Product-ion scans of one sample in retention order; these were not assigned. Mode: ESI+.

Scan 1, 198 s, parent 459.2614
ABUNDANT (>33%): 263.137 | LESS ABUNDANT (8-33%): 84.043, 98.062, 102.057, 110.072, 155.079, 157.139, 166.059, 167.085, 169.131, 183.150, 197.128, 201.068, 203.123, 211.134, 215.137, 217.145, 229.128, 229.154, 244.132, 249.106, 249.129, 264.138, 360.198, 361.192 | LOW ABUNDANCE (<8%): 104.054, 157.105, 158.102, 159.026, 195.130, 207.111, 214.102, 215.117, 284.107, 329.092, 397.136

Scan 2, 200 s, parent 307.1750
ABUNDANT (>33%): 146.026 | LESS ABUNDANT (8-33%): 100.022, 147.026, 148.020, 155.116 | LOW ABUNDANCE (<8%): 84.081, 89.062, 96.072, 101.025, 105.001, 120.052, 120.081, 129.103, 130.045, 133.086, 136.071, 137.108, 141.050, 149.025, 165.137, 167.089, 196.076, 197.036, 207.119, 208.095, 213.133, 225.062, 231.046, 242.969, 259.107, 261.111, 287.198

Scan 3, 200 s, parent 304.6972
ABUNDANT (>33%): 100.021, 146.027 | LESS ABUNDANT (8-33%): 105.000, 155.119 | LOW ABUNDANCE (<8%): 86.098, 101.021, 106.997, 119.055, 136.088, 147.029, 241.106, 249.166, 250.170

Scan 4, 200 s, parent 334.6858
ABUNDANT (>33%): 184.106, 201.123, 212.103, 229.153 | LESS ABUNDANT (8-33%): 86.096, 141.102, 156.101, 167.082, 183.112, 195.076, 202.128, 309.142 | LOW ABUNDANCE (<8%): 96.080, 115.052, 125.070, 138.093, 139.086, 142.085, 150.051, 155.119, 157.106, 166.085, 168.083, 178.045, 183.149, 185.106, 225.096, 229.115, 230.156, 239.136, 240.140, 264.133, 267.134, 310.108, 326.166, 327.128

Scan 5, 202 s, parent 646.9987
ABUNDANT (>33%): 120.081, 230.114, 428.214, 645.318 | LESS ABUNDANT (8-33%): 104.053, 195.112, 212.142, 217.134, 226.118, 229.154, 231.116, 244.090, 244.131, 245.126, 256.147, 266.127, 323.171, 331.164, 340.132, 343.196, 358.141, 410.202, 420.217, 425.218, 426.217, 429.217, 447.227, 453.224, 526.269, 528.228, 628.299, 644.305 | LOW ABUNDANCE (<8%): 101.070, 234.105, 295.182, 399.161

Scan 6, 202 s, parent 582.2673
ABUNDANT (>33%): 230.113 | LESS ABUNDANT (8-33%): 120.066, 147.075, 186.123, 197.130, 213.085, 215.138, 229.151, 231.116, 244.131, 284.124, 534.214 | LOW ABUNDANCE (<8%): 169.138, 171.076, 187.129, 200.138, 211.139, 214.117, 217.078, 219.051, 232.119, 244.166, 254.149, 258.108, 272.164, 285.132, 286.174, 288.124, 308.201, 310.212, 351.201, 357.215, 385.254, 419.190, 472.202, 580.242

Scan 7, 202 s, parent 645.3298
ABUNDANT (>33%): 120.081, 155.081, 183.150, 195.110, 198.123, 217.134, 226.115, 245.128, 256.144, 266.122, 278.149, 331.163, 340.132, 428.212, 447.220 | LESS ABUNDANT (8-33%): 110.071, 181.098, 199.070, 199.107, 209.095, 211.145, 212.139, 213.130, 229.100, 234.112, 284.140, 296.162, 323.171, 343.197, 363.181, 377.216, 425.230, 500.245, 526.270, 628.299, 645.327

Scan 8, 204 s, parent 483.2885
ABUNDANT (>33%): 215.138 | LESS ABUNDANT (8-33%): 183.149, 211.143, 216.141 | LOW ABUNDANCE (<8%): 84.044, 86.096, 126.052, 155.083, 169.135, 181.098, 195.109, 199.101, 229.154, 230.113, 244.133, 245.132, 308.196, 312.193, 316.185, 365.226, 391.234, 409.247, 426.234, 441.253

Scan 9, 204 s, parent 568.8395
ABUNDANT (>33%): 230.113 | LESS ABUNDANT (8-33%): 231.116, 468.244 | LOW ABUNDANCE (<8%): 129.102, 133.061, 213.087, 226.118, 329.182, 339.202

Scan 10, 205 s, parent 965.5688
ABUNDANT (>33%): 965.566 | LESS ABUNDANT (8-33%): 211.147, 230.116, 428.214, 751.438 | LOW ABUNDANCE (<8%): 127.087, 128.073, 215.139, 243.135, 280.208, 308.202, 309.208, 326.210, 341.189, 344.177, 356.137, 409.241, 415.226, 522.327, 527.294, 537.275, 628.292, 643.319, 644.310, 644.349, 649.313, 651.381, 706.394, 730.367, 733.421, 734.453, 752.442, 754.414, 852.494, 912.439, 948.563

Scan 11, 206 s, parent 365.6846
ABUNDANT (>33%): 167.082, 217.134, 244.166 | LESS ABUNDANT (8-33%): 120.081, 129.102, 130.086, 147.112, 168.085, 226.154, 245.129, 245.166 | LOW ABUNDANCE (<8%): 84.081, 104.053, 116.071, 122.060, 139.086, 148.117, 195.079, 209.129, 215.088, 218.135, 227.139, 229.155, 243.076

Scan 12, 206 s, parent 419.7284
ABUNDANT (>33%): 155.080, 183.149, 230.113, 337.223 | LESS ABUNDANT (8-33%): 133.061, 213.087, 217.134, 240.170, 245.128, 252.132, 365.218, 399.201 | LOW ABUNDANCE (<8%): 116.071, 120.081, 156.086, 169.131, 184.154, 211.141, 215.138, 218.136, 224.139, 229.151, 231.117, 241.174, 246.130, 251.151, 257.126, 268.163, 269.161, 285.190, 302.146, 338.226, 342.179, 366.220, 371.203, 400.205

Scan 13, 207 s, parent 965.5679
ABUNDANT (>33%): 965.560 | LESS ABUNDANT (8-33%): 230.113, 650.380, 751.430 | LOW ABUNDANCE (<8%): 147.079, 183.154, 226.115, 229.160, 244.132, 312.197, 328.172, 331.177, 341.197, 343.201, 381.128, 395.151, 409.246, 421.285, 426.240, 428.210, 439.289, 467.690, 483.261, 522.322, 527.271, 545.292, 594.316, 642.344, 730.350, 733.427, 734.422, 738.395, 752.430, 947.544, 948.560, 962.399

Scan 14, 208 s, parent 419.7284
ABUNDANT (>33%): 155.082, 183.149, 230.113, 337.224 | LESS ABUNDANT (8-33%): 213.086, 217.132, 231.115, 240.168, 245.130, 252.136, 338.227, 365.221, 399.201 | LOW ABUNDANCE (<8%): 116.069, 120.085, 133.058, 138.130, 147.121, 156.084, 184.154, 195.108, 211.144, 218.138, 232.132, 241.172, 246.133, 253.137, 257.129, 259.112, 268.162, 285.194, 302.157, 343.185, 366.221, 371.204, 400.200

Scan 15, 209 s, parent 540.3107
ABUNDANT (>33%): 200.139, 215.139 | LESS ABUNDANT (8-33%): 216.141, 228.134, 308.196, 316.188 | LOW ABUNDANCE (<8%): 86.096, 141.101, 155.119, 169.134, 183.112, 183.149, 201.141, 211.145, 230.114, 309.202, 391.232, 409.244, 410.246, 523.289, 537.302, 538.307

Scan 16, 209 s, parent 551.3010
ABUNDANT (>33%): 200.140, 326.208 | LESS ABUNDANT (8-33%): 215.139, 228.134, 229.155 | LOW ABUNDANCE (<8%): 86.097, 141.102, 155.084, 155.119, 183.114, 183.156, 184.116, 186.125, 192.031, 195.108, 201.137, 211.144, 213.126, 216.142, 217.122, 222.124, 229.125, 230.113, 230.155, 233.100, 244.127, 250.114, 280.160, 282.155, 308.198, 316.182, 325.186, 327.211, 357.171, 437.734, 438.245

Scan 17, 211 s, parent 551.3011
ABUNDANT (>33%): 200.139, 326.206 | LESS ABUNDANT (8-33%): 201.125, 215.140, 216.142, 228.134, 229.154, 247.109, 327.209 | LOW ABUNDANCE (<8%): 84.080, 86.096, 133.062, 141.103, 146.024, 155.083, 183.112, 183.146, 186.124, 195.109, 203.063, 211.143, 213.123, 217.120, 222.120, 244.127, 245.124, 248.113, 249.111, 284.136, 302.148, 308.194, 316.191, 325.189, 437.731, 537.296, 548.296

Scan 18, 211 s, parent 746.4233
ABUNDANT (>33%): 746.417 | LESS ABUNDANT (8-33%): 186.126, 195.114, 199.119, 203.108, 212.099, 213.154, 215.139, 217.111, 217.132, 218.129, 226.115, 227.101, 229.150, 230.114, 244.131, 244.167, 245.111, 266.122, 284.136, 285.146, 302.151, 308.199, 312.191, 323.175, 327.200, 341.177, 344.188, 417.173, 428.205, 459.230, 461.131, 486.300, 526.268, 742.395, 744.425

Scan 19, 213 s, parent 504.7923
ABUNDANT (>33%): 230.113 | LESS ABUNDANT (8-33%): 213.087, 226.118, 231.116, 339.202, 468.244 | LOW ABUNDANCE (<8%): 116.071, 133.061, 136.078, 169.134, 181.101, 197.127, 215.137, 216.143, 229.156, 272.160, 325.186, 340.201, 371.189, 410.276, 438.269, 469.245

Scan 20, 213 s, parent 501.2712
ABUNDANT (>33%): 215.139, 230.113 | LESS ABUNDANT (8-33%): 127.087, 136.075, 155.081, 169.134, 181.096, 197.129, 213.089, 216.144, 226.117, 258.106, 272.159, 292.128, 310.210, 421.171, 468.246 | LOW ABUNDANCE (<8%): 116.071, 209.092, 226.153, 227.101, 229.154, 243.140, 244.129, 264.134, 275.100, 280.163, 293.130, 308.163, 325.185, 326.172, 339.202, 355.155, 367.234, 422.176, 439.257

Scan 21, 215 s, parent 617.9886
ABUNDANT (>33%): 217.133, 244.129, 245.128, 341.181, 360.193 | LESS ABUNDANT (8-33%): 116.071, 183.150, 211.150, 229.155, 230.112, 233.097, 235.145, 246.134, 261.093, 263.139, 293.159, 296.154, 316.184, 340.133, 342.186, 358.144, 459.202, 487.207, 505.210, 540.011 | LOW ABUNDANCE (<8%): 120.081, 185.092, 213.118, 214.126, 218.138, 227.101, 261.055, 266.126, 361.202, 395.234, 573.325

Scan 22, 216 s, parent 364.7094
ABUNDANT (>33%): 229.155, 244.130, 256.139 | LESS ABUNDANT (8-33%): 112.086, 128.105, 129.102, 140.072, 144.102, 153.065, 157.098, 158.119, 170.093, 173.089, 178.099, 182.093, 183.147, 197.098, 199.116, 211.146, 213.088, 215.073, 221.108, 222.106, 227.103, 227.177, 228.141, 230.116, 239.110, 247.154, 250.113, 255.173, 257.142, 258.152, 267.169, 285.143, 294.155

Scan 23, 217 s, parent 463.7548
ABUNDANT (>33%): 245.114 | LESS ABUNDANT (8-33%): 148.060, 169.134, 197.128, 217.134, 227.103, 246.121, 342.182, 358.211, 441.246, 455.264 | LOW ABUNDANCE (<8%): 101.070, 120.083, 126.055, 129.100, 130.052, 167.082, 167.118, 181.097, 195.112, 199.109, 209.092, 229.150, 233.167, 242.148, 244.137, 261.156, 294.182, 330.227, 344.196, 355.161, 358.164, 375.236, 413.258, 427.266, 456.271

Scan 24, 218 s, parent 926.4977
ABUNDANT (>33%): 682.394, 926.502 | LESS ABUNDANT (8-33%): 197.132, 245.114, 341.180, 373.175, 441.251, 554.333, 583.321, 683.393, 684.403, 829.450 | LOW ABUNDANCE (<8%): 147.077, 169.133, 195.112, 209.088, 212.142, 229.153, 244.128, 284.123, 294.184, 341.220, 342.183, 355.160, 374.179, 443.197, 455.269, 486.263, 487.273, 555.340, 571.362, 654.398, 730.374, 731.385, 827.425, 828.439

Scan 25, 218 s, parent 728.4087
ABUNDANT (>33%): 728.411 | LESS ABUNDANT (8-33%): 186.123, 215.140, 229.157, 230.113, 244.126, 326.204 | LOW ABUNDANCE (<8%): 104.052, 139.125, 195.111, 197.132, 217.129, 226.114, 228.105, 229.095, 237.120, 240.138, 244.165, 245.114, 261.125, 263.120, 285.143, 286.139, 331.169, 341.178, 363.190, 376.176, 398.223, 399.224, 404.204, 428.196, 440.249, 496.308, 497.289, 704.329, 725.407

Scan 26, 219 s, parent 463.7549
ABUNDANT (>33%): 245.114 | LESS ABUNDANT (8-33%): 148.061, 197.127, 209.094, 217.132, 246.121, 358.211, 427.271, 455.259 | LOW ABUNDANCE (<8%): 84.046, 86.100, 120.080, 126.052, 167.122, 169.132, 181.099, 195.113, 198.132, 199.104, 218.133, 226.160, 227.100, 229.098, 229.152, 233.167, 294.180, 314.187, 315.157, 342.187, 355.167, 356.144, 359.211, 375.238, 441.251, 442.249, 456.268

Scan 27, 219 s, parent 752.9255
ABUNDANT (>33%): 215.139, 653.362, 751.366 | LESS ABUNDANT (8-33%): 216.141, 226.119, 263.140, 316.187, 340.160, 344.182, 453.245, 489.235, 490.237, 545.300, 588.302, 635.352, 636.341, 638.354, 654.364, 655.368 | LOW ABUNDANCE (<8%): 230.112, 261.121, 317.189, 326.166, 331.160, 357.184, 415.236, 426.234, 454.248, 522.266, 527.299, 537.301, 540.276, 541.284, 625.363, 637.342, 689.439

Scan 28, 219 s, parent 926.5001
ABUNDANT (>33%): 682.389, 926.492 | LESS ABUNDANT (8-33%): 148.063, 244.129, 245.113, 294.183, 341.184, 342.178, 373.168, 441.253, 455.261, 486.272, 554.340, 555.343, 583.321, 654.399, 683.399, 827.420, 828.435 | LOW ABUNDANCE (<8%): 169.132, 186.125, 197.132, 215.139, 230.117, 246.117, 355.164, 356.145, 358.208, 376.184, 413.264, 456.275, 480.258, 571.359, 581.370, 684.387, 730.374

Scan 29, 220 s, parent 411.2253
ABUNDANT (>33%): 169.134, 195.077, 197.128, 215.139, 367.233 | LESS ABUNDANT (8-33%): 155.083, 167.081, 170.138, 198.133, 213.088, 241.081, 272.161, 310.214, 338.134, 339.237, 368.235, 409.207 | LOW ABUNDANCE (<8%): 84.045, 102.056, 127.086, 129.068, 130.049, 196.077, 214.091, 216.140, 217.140, 226.155, 254.146, 255.097, 255.133, 273.162, 292.128, 320.125, 339.140, 385.245, 391.197

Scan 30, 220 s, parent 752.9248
ABUNDANT (>33%): 215.139, 653.362, 751.365 | LESS ABUNDANT (8-33%): 216.142, 230.112, 316.187, 340.160, 453.244, 489.234, 635.355, 636.347, 638.349, 654.365, 655.363, 689.434 | LOW ABUNDANCE (<8%): 226.119, 263.138, 331.162, 344.179, 357.187, 385.245, 426.239, 428.214, 429.218, 437.207, 454.249, 522.267, 540.279, 545.289, 550.287, 588.308, 607.309, 620.333, 625.365, 637.338, 639.353

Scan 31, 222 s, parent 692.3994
ABUNDANT (>33%): 215.139, 229.155, 244.128, 272.160 | LESS ABUNDANT (8-33%): 86.097, 127.087, 155.082, 169.133, 209.092, 223.155, 230.158, 251.149, 255.171, 280.162, 308.160, 393.251, 421.241, 478.266 | LOW ABUNDANCE (<8%): 147.078, 181.099, 183.147, 211.144, 213.161, 216.142, 227.175, 233.091, 245.131, 252.151, 268.167, 270.180, 273.160, 385.243, 394.248, 439.289, 461.283, 689.432

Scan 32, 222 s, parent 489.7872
ABUNDANT (>33%): 173.129, 226.120, 229.155, 326.208, 340.162, 453.248 | LESS ABUNDANT (8-33%): 116.072, 174.131, 201.123, 230.113, 230.155, 244.129, 327.212, 341.164, 454.243 | LOW ABUNDANCE (<8%): 86.097, 120.081, 126.052, 132.100, 170.060, 183.151, 186.123, 197.127, 203.102, 206.093, 215.142, 228.138, 247.155, 312.171, 337.224, 357.188, 358.193, 415.217, 425.235, 437.221, 488.284

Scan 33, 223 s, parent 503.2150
ABUNDANT (>33%): 184.075, 229.097 | LESS ABUNDANT (8-33%): 130.064, 183.092, 230.104 | LOW ABUNDANCE (<8%): 120.081, 136.075, 144.080, 146.063, 155.083, 156.080, 159.093, 173.131, 183.155, 185.080, 185.111, 188.073, 194.060, 198.126, 199.109, 201.126, 212.101, 213.091, 215.143, 217.131, 226.119, 229.157, 231.111, 252.134, 255.147, 257.093, 261.119, 265.131, 293.130, 340.157, 453.239

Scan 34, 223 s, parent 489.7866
ABUNDANT (>33%): 173.129, 229.155, 326.206, 340.161, 453.243 | LESS ABUNDANT (8-33%): 116.072, 201.124, 226.119 | LOW ABUNDANCE (<8%): 117.073, 120.083, 133.088, 134.070, 148.058, 155.082, 174.129, 177.110, 185.163, 195.114, 203.101, 213.095, 213.120, 228.134, 230.160, 233.170, 243.135, 245.111, 295.135, 327.210, 341.164, 356.189, 357.188, 409.224, 425.251, 437.220, 454.248, 485.281

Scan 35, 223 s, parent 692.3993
ABUNDANT (>33%): 215.139, 229.156, 244.129, 251.153, 255.174 | LESS ABUNDANT (8-33%): 110.070, 120.077, 155.081, 169.134, 181.098, 183.150, 197.131, 209.088, 211.144, 213.123, 216.142, 217.129, 223.155, 230.114, 230.159, 233.125, 245.115, 272.160, 280.163, 284.129, 308.164, 341.181, 344.181, 352.223, 364.230, 393.251, 421.244, 439.284, 478.274, 689.436, 690.437

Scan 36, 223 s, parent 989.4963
ABUNDANT (>33%): 229.154, 440.247, 989.496 | LESS ABUNDANT (8-33%): 212.101, 215.140, 428.216, 441.257, 530.295, 550.247 | LOW ABUNDANCE (<8%): 86.095, 172.105, 230.114, 231.112, 233.130, 244.132, 245.126, 247.132, 272.166, 274.160, 326.201, 341.183, 376.180, 385.174, 399.197, 437.181, 441.187, 470.190, 484.276, 522.262, 552.286, 583.384, 601.261, 644.329, 761.331, 786.485, 829.419

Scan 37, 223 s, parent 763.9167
ABUNDANT (>33%): 215.138, 229.156 | LESS ABUNDANT (8-33%): 201.121, 216.142, 230.110, 244.129, 298.176, 316.184, 344.189, 345.181, 428.218, 453.251, 454.245, 530.302, 531.300, 590.301, 636.328, 638.347, 653.361, 654.352, 655.370, 663.863, 679.391, 755.431, 760.417 | LOW ABUNDANCE (<8%): 214.113, 226.116, 268.128, 323.175, 340.159, 341.171, 376.210, 591.306, 664.350, 747.337, 761.428

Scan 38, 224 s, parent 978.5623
ABUNDANT (>33%): 326.207, 653.357 | LESS ABUNDANT (8-33%): 229.155, 245.121, 327.211, 340.169, 415.216, 453.245, 530.297, 636.327, 636.359, 650.275, 650.300, 654.362, 778.438, 860.410, 975.486, 976.483 | LOW ABUNDANCE (<8%): 155.081, 203.100, 228.130, 230.118, 281.148, 302.155, 428.213, 429.223, 523.257, 527.284, 600.346, 601.345, 635.353, 651.288, 655.368, 750.408, 779.456, 861.412

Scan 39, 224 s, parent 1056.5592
ABUNDANT (>33%): 843.451, 1056.558 | LESS ABUNDANT (8-33%): 229.155, 397.206, 530.297, 610.318, 625.321, 709.391, 844.440 | LOW ABUNDANCE (<8%): 284.123, 326.206, 398.218, 428.226, 429.213, 447.237, 485.193, 496.275, 497.236, 502.254, 518.354, 531.306, 552.294, 560.321, 582.318, 611.331, 710.405, 713.370, 821.417, 838.422, 839.435, 845.462, 845.498, 925.441, 926.445, 926.486, 1021.531

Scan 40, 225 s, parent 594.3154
ABUNDANT (>33%): 245.112 | LESS ABUNDANT (8-33%): 215.140, 244.133, 246.119, 307.168, 455.264, 583.321 | LOW ABUNDANCE (<8%): 86.096, 110.073, 116.068, 148.059, 167.119, 195.115, 202.126, 209.084, 212.103, 215.084, 217.130, 220.090, 229.158, 230.114, 230.157, 279.171, 289.149, 300.122, 317.154, 318.139, 326.209, 342.191, 343.186, 355.163, 365.218, 456.266, 474.213, 584.323, 585.313

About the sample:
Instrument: maXis
Treatment: Chenodeoxycholic acid
Time: 12 h
Setting: bioreactor
Dataset: Bile Acid Bioreactor Samples
Accession: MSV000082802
